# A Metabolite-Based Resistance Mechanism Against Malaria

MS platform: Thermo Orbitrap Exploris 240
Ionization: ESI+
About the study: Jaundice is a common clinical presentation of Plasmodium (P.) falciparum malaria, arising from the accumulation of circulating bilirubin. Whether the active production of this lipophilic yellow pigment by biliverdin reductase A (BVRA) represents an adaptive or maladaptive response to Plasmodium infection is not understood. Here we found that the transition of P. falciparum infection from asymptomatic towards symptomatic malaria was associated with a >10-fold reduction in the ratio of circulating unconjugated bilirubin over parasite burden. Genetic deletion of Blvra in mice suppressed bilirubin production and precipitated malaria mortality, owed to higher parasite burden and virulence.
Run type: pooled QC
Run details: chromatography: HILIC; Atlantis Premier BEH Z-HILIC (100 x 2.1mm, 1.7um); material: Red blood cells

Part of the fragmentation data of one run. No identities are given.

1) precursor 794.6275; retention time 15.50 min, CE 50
84.0802 0.62
86.0962 0.61
89.0404 0.63
110.0714 1.00
135.8841 0.46
260.0242 0.53
356.2933 0.52
515.0782 0.62
596.6089 0.48
759.9395 0.55

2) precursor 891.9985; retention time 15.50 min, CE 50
767.4422 1.00
824.9399 0.86

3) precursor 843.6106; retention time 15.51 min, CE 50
441.1953 0.39
553.3132 0.49
654.3580 0.67
767.4448 1.00
782.4012 0.42

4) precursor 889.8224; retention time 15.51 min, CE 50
437.9970 0.48
654.3553 1.00
767.4354 0.53
824.1418 0.45

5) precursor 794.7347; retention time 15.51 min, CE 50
84.0807 0.43
85.9652 0.41
110.0711 1.00
325.5214 0.40

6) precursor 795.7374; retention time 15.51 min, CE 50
84.0809 0.61
86.0969 0.37
110.0714 1.00
120.0803 0.39
129.1020 0.33
209.2427 0.33
286.0621 0.32

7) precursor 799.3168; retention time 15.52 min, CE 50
654.3521 0.79
724.9208 0.56
767.4503 1.00
768.4332 0.72

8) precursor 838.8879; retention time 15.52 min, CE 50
110.0715 1.00
120.0806 0.37
129.1022 0.39
475.9608 0.20

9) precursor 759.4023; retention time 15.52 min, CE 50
400.1236 0.84
555.2793 0.93
753.3702 1.00

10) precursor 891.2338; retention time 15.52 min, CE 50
400.1626 0.40
417.2111 0.24
441.1934 0.25
467.1875 0.39
497.2202 0.26
524.2441 0.33
546.2589 0.26
553.3105 0.65
554.2875 0.47
637.3268 0.38
654.3538 1.00
655.3577 0.38
749.4558 0.40
750.4338 0.29
767.4390 0.96
768.4413 0.42
772.9245 0.36
795.4235 0.36
820.4742 0.52
839.4368 0.25
866.5138 0.44

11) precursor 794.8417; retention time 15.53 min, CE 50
84.0808 1.00
251.2910 0.85
364.2736 0.78
380.2664 0.86
504.7762 0.73
565.2153 0.80

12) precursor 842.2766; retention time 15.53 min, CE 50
654.3640 1.00
767.4402 0.80
768.4324 0.70
839.0747 0.80

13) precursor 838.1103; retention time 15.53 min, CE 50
92.3546 0.57
100.6763 0.68
106.2650 0.59
110.0715 1.00
168.3525 0.65
228.4319 0.97
288.6079 0.74
301.2771 0.63
563.4962 0.60

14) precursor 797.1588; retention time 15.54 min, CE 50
407.2220 0.15
441.1905 0.18
445.2117 0.25
467.1869 0.43
476.2608 0.19
484.2919 0.21
497.2173 0.19
524.2469 0.21
538.2190 0.19
546.2641 0.19
553.3142 0.47
554.2944 0.18
575.3158 0.25
576.3244 0.16
593.3372 0.17
622.3530 0.18
637.3325 0.22
654.3588 1.00
655.3679 0.25
670.3689 0.19
700.3996 0.21
709.3694 0.20
737.7257 0.22
749.4528 0.27
750.4370 0.20
767.4365 1.00
768.4470 0.47
772.4219 0.42
775.4135 0.32
791.4125 0.24

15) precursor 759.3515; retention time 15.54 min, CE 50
479.8491 0.86
638.8536 0.81
654.3559 1.00
663.7884 0.75

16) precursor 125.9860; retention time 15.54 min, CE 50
84.9596 0.54
103.9484 0.40
108.0444 1.00

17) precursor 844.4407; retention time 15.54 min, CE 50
553.3098 1.00
654.3695 0.77
767.4496 0.94
771.4194 0.68
838.7990 0.70
841.9590 0.76

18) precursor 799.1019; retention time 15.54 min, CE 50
637.3411 0.98
638.3618 0.72
654.3638 1.00

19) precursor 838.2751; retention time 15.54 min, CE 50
110.0717 1.00
120.0809 0.40
129.1024 0.38
158.8244 0.34
374.7349 0.33
509.2632 0.37

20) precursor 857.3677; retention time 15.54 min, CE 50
744.8051 1.00

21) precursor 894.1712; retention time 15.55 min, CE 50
553.3085 0.71
600.3150 0.65
654.3580 0.93
767.4485 1.00
848.9272 0.80
882.1063 0.71
892.6588 0.88

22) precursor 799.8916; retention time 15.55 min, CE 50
538.2087 0.60
637.3204 0.76
654.3574 1.00
767.4485 0.98
797.2712 0.93

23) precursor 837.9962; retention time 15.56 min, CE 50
98.0069 0.38
110.0712 1.00
120.0808 0.85
123.9418 0.41

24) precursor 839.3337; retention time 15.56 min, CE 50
110.0712 1.00
120.0809 0.38
129.1026 0.39
136.0758 0.15

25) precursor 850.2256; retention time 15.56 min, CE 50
768.4446 1.00

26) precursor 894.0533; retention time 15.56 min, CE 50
441.2049 0.72
623.4579 0.73
767.4520 1.00
777.3977 0.76

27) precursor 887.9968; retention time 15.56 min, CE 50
110.0713 1.00
129.1023 0.49
139.5401 0.25
141.3441 0.26
182.6112 0.29
655.9520 0.28

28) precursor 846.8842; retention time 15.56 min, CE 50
654.3663 0.80
656.3650 1.00
767.4549 0.94

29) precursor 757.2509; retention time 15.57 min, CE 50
538.2284 0.60
553.3137 0.83
624.8417 0.45
654.3597 1.00
693.3831 0.70

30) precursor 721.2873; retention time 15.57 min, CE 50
721.3859 0.91
756.0462 1.00
1093.4252 0.58
5938.2129 0.83

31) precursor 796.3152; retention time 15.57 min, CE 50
523.0781 0.93
654.3682 0.92
678.4963 0.88
753.4055 1.00

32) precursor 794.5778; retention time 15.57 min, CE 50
84.0807 0.42
86.9777 0.34
110.0719 1.00
150.9771 0.36
205.1135 0.34
279.7745 0.36
347.3033 0.38
356.6754 0.34
379.9843 0.37
437.7026 0.36

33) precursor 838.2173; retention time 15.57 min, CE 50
110.0715 1.00
120.0809 0.60
129.1021 0.71
143.9298 0.52
339.7692 0.61
453.2254 0.56
627.8021 0.61

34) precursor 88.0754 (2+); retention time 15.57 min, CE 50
40.1553 0.11
43.0178 0.23
43.0751 0.10
53.3757 0.10
56.9046 0.11
59.0452 0.12
70.0650 0.53
74.5709 0.10
88.0755 1.00
104.9805 0.11
107.5224 0.11

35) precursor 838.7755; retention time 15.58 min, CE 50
1072.7826 0.77
4717.0093 1.00

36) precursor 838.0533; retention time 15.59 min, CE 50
88.0936 0.63
110.0714 1.00
120.0810 0.54
129.1025 0.58
132.0727 0.52
278.1920 0.53
561.3083 0.60
609.5129 0.51
692.7031 0.70
716.5366 0.62
769.7949 0.60

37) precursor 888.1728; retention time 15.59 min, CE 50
110.0714 1.00
120.0804 0.55
129.1023 0.57
285.7336 0.32
303.3730 0.30
738.1451 0.27

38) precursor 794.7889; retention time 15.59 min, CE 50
468.6983 1.00
494.2286 0.87
659.8821 0.89

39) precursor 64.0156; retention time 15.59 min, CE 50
40.4904 1.00

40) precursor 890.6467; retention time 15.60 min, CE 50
400.1613 0.25
412.2198 0.20
466.2776 0.24
467.1881 0.26
497.2104 0.21
524.2509 0.27
538.2258 0.19
553.3081 0.51
554.2936 0.27
593.3355 0.20
607.3422 0.18
637.3290 0.24
654.3568 0.88
655.3654 0.21
656.3707 0.26
693.3878 0.29
726.3843 0.22
749.4395 0.28
750.4294 0.23
767.4416 1.00
768.4475 0.39
772.4248 0.36
813.4240 0.27
820.4850 0.27
829.4577 0.19
839.4399 0.18
866.4996 0.46
867.4988 0.22
